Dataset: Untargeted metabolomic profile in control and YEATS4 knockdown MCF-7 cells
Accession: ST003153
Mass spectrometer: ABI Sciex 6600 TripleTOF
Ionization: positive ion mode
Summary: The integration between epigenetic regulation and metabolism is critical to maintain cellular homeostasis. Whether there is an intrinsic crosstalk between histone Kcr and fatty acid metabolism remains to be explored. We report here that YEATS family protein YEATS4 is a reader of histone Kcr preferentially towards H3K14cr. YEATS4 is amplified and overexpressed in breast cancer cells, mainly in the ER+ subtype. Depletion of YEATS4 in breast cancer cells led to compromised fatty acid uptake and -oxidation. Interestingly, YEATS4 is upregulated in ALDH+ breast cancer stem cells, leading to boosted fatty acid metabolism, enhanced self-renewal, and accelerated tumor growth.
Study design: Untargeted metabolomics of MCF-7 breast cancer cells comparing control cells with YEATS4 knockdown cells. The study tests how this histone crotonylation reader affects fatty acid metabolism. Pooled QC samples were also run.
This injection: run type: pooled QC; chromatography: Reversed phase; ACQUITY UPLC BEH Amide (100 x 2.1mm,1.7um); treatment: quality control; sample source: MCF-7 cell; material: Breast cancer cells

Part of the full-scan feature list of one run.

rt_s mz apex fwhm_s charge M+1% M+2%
124 818.602 5.4e3 4 - - -
124 850.664 3.9e3 5 1 47 -
124 608.409 2.4e3 8 - - -
125 828.587 6.2e3 4 1 49 -
125 842.601 4.6e3 5 1 55 -
126 328.224 2.9e3 17 - - -
126 800.649 1.4e4 4 1 54 -
126 798.633 1.2e4 4 1 44 -
126 802.571 6.2e3 5 1 49 -
126 724.561 2.4e3 5 1 47 -
127 649.543 3.0e3 3 - - -
127 784.211 2.2e3 4 - - -
127 825.597 1.6e3 4 - - -
127 625.545 8.8e3 4 1 36 25
127 651.560 1.7e3 4 - - -
128 623.528 3.7e3 5 1 50 -
129 756.265 6.4e3 4 - - -
129 184.080 5.0e3 9 - - -
129 510.469 3.1e3 8 - - -
129 744.304 1.7e3 4 - - -
129 160.080 1.5e3 6 - - -
129 597.512 4.4e3 4 1 45 -
129 723.593 3.4e3 5 - - -
129 298.357 2.8e3 6 - - -
129 595.495 2.2e3 3 - - -
129 385.772 1.5e3 4 - - -
130 730.330 9.2e3 4 - - -
130 737.526 7.7e3 4 - - -
130 599.529 3.6e3 5 - - -
130 752.066 3.5e3 4 - - -
130 600.533 2.6e3 4 - - -
130 652.440 2.0e3 7 1 40 -
130 1117.840 1.6e3 5 - - -
130 685.230 1.6e3 7 - - -
130 1117.354 1.6e3 2 - - -
131 771.543 6.6e3 2 - - -
131 751.550 4.6e3 3 - - -
131 728.320 4.2e3 4 - - -
131 729.323 3.9e3 3 - - -
131 604.563 3.1e3 4 - - -
